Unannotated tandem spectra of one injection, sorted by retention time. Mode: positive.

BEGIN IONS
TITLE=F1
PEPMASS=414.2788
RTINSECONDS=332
105.071 40
119.086 40
159.078 41
169.104 42
209.132 76
237.126 999
238.130 141
251.106 39
315.170 574
316.175 95
END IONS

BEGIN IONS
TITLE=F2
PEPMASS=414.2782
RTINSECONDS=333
100.109 32
105.069 34
159.078 72
167.089 43
194.105 49
209.131 71
237.126 999
238.129 177
269.184 32
315.174 365
316.183 108
END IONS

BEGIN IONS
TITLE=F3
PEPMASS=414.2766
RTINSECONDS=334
105.070 99
113.099 78
135.082 86
137.027 80
181.098 104
195.080 83
209.109 83
209.128 190
237.126 999
238.129 136
295.199 121
315.171 581
316.173 218
317.183 100
END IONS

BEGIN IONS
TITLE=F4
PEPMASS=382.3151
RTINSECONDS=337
103.073 56
119.048 56
119.084 152
147.079 60
159.009 60
195.116 56
211.066 63
216.084 74
247.108 63
255.184 56
261.193 71
281.187 999
282.190 294
342.202 96
END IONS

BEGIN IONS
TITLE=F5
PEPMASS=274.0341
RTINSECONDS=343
107.047 122
167.994 999
168.995 135
169.990 53
END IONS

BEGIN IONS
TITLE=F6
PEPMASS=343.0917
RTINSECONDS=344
96.040 85
100.074 43
126.003 103
136.112 45
165.974 137
174.085 47
201.042 46
233.024 62
243.002 44
261.013 999
262.016 221
263.006 59
341.190 45
343.090 60
END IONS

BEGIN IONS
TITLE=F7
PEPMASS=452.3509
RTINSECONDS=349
147.078 33
191.140 85
192.147 32
203.144 119
297.182 74
353.247 999
353.311 35
354.252 199
452.348 55
END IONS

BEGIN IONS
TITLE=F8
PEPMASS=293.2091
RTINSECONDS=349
95.087 123
99.044 146
105.071 133
107.084 246
117.072 106
122.065 107
177.133 128
195.080 120
215.087 167
245.149 126
245.218 121
273.190 119
273.230 110
293.207 999
END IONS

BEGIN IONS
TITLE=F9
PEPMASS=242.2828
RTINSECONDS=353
127.036 60
128.019 84
128.972 69
137.865 64
161.101 61
174.126 77
179.994 60
189.086 131
197.051 84
215.134 75
217.086 61
224.107 81
224.239 67
242.284 999
END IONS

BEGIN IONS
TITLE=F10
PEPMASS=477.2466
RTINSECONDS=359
119.081 93
147.114 76
188.116 63
197.130 60
211.000 59
229.196 78
238.148 72
266.235 61
289.084 65
303.229 59
397.178 198
409.166 65
474.377 83
477.244 999
END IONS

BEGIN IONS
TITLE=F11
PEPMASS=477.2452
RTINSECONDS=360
141.070 106
147.115 126
156.082 113
167.990 139
177.052 140
184.011 109
189.158 105
197.094 104
209.130 113
233.106 106
261.174 171
284.106 106
397.184 524
477.249 999
END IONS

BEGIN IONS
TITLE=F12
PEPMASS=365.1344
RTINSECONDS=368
104.048 500
112.031 482
133.061 741
134.059 586
147.115 797
149.020 797
215.079 530
217.118 538
225.160 521
231.117 831
233.097 517
362.186 999
363.189 783
365.136 783
END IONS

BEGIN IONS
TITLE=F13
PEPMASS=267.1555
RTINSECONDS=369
108.925 86
110.016 71
121.100 101
136.025 83
144.090 71
145.100 65
147.107 88
166.985 236
167.996 999
168.992 189
169.988 259
174.051 120
183.118 91
231.113 68
END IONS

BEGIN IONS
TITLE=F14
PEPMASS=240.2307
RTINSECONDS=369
107.052 107
117.069 117
119.084 999
119.107 165
120.089 103
128.046 153
129.024 78
156.066 127
158.151 847
159.152 74
178.124 76
227.163 81
231.979 66
240.231 68
END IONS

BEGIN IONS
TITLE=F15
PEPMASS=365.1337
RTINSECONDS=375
109.100 263
145.102 260
159.114 112
171.113 169
199.129 132
209.108 118
217.120 177
231.147 123
255.209 877
257.219 184
273.223 190
301.216 458
333.238 107
365.130 999
END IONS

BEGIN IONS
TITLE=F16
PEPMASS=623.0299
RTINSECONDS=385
269.937 100
329.960 80
331.953 171
373.959 86
393.968 232
413.986 162
415.976 146
455.985 224
475.992 146
477.992 560
540.006 999
541.011 122
558.024 425
623.031 952
END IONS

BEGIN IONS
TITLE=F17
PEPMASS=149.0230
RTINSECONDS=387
111.044 183
112.047 70
121.031 999
122.028 89
149.021 830
END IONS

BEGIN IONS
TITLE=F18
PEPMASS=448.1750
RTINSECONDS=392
169.085 101
184.078 82
197.094 85
213.097 86
218.069 88
222.094 86
233.106 157
249.169 79
254.186 110
384.197 79
404.186 999
405.192 297
406.177 143
448.177 109
END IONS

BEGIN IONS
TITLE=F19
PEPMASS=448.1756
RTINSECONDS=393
155.018 118
163.048 64
199.106 58
209.094 72
210.054 71
227.178 87
232.036 73
233.101 63
282.070 74
404.185 999
405.194 323
406.193 68
407.189 72
448.182 164
END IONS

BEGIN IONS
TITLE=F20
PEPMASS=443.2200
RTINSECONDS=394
119.057 96
155.016 999
156.019 111
157.009 48
175.017 46
184.042 205
210.058 527
211.063 51
228.067 148
229.061 48
254.178 47
272.055 63
382.201 421
383.207 142
END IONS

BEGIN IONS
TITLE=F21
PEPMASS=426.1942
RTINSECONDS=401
109.061 51
119.059 227
145.102 63
149.139 82
155.017 999
173.131 47
185.131 79
205.084 60
210.059 97
250.066 48
254.175 67
272.059 251
273.055 68
348.240 45
END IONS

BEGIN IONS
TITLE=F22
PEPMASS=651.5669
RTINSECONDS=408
105.068 248
115.085 999
116.068 179
159.080 172
237.223 294
283.258 318
333.290 168
351.299 615
352.283 273
353.284 196
369.316 515
370.294 218
387.323 191
651.562 552
END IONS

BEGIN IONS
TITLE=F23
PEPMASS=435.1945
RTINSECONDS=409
104.906 100
105.033 999
105.072 157
106.030 96
135.116 116
142.031 105
157.022 130
167.993 204
180.104 97
195.126 145
211.158 118
267.100 127
279.109 135
433.295 537
END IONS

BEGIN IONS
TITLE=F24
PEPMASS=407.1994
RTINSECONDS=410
105.032 999
105.068 882
106.037 120
106.073 101
191.141 82
225.093 99
231.065 52
251.109 287
303.138 450
304.133 62
329.154 78
330.158 59
349.267 56
407.205 183
END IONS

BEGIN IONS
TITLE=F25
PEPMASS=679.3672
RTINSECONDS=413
98.060 29
115.084 162
166.088 26
184.070 46
280.197 24
283.261 83
309.241 25
367.191 70
376.240 44
376.272 24
395.318 54
501.327 25
559.348 26
679.367 999
END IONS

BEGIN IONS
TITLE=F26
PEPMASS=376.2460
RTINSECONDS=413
141.054 130
143.082 120
149.064 147
170.122 117
173.129 117
204.098 151
209.139 132
249.153 187
264.123 192
316.215 196
317.135 129
317.229 186
374.294 120
376.241 999
END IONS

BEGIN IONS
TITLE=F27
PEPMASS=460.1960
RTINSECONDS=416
105.062 122
109.097 142
147.118 139
151.110 999
161.092 130
161.130 164
167.992 787
173.131 180
177.126 367
191.105 162
213.166 154
293.211 558
294.216 153
362.109 122
END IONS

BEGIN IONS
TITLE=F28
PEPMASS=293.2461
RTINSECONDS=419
166.984 85
167.994 999
168.995 97
169.987 40
END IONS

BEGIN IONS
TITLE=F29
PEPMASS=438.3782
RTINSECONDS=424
105.061 221
107.051 233
133.085 999
137.131 240
152.059 179
175.149 179
177.103 283
195.124 420
233.156 213
239.150 325
287.146 525
288.140 260
332.260 282
368.106 192
END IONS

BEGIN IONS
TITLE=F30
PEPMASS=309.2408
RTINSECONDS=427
95.081 53
98.065 53
109.096 80
119.095 70
121.059 58
137.023 59
147.075 54
149.018 56
151.111 91
167.995 999
168.999 134
169.988 118
207.115 56
277.214 81
END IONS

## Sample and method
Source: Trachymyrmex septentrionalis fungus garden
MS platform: maXis
Preparation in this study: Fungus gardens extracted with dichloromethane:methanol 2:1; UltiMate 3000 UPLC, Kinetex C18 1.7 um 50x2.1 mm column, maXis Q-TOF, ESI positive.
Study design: Fungus garden extracts from Trachymyrmex septentrionalis ant colonies were profiled by LC-MS/MS to test an ion identity networking workflow. The design is observational across colonies, with methanol blanks and a standard mix.
Run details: extract: dichloromethane-methanol 2:1; material: fungus garden; method: reverse phase C18, ESI positive, maXis Q-TOF; latitude and longitude as deposited: 32.88 N, 81.95 W
Project: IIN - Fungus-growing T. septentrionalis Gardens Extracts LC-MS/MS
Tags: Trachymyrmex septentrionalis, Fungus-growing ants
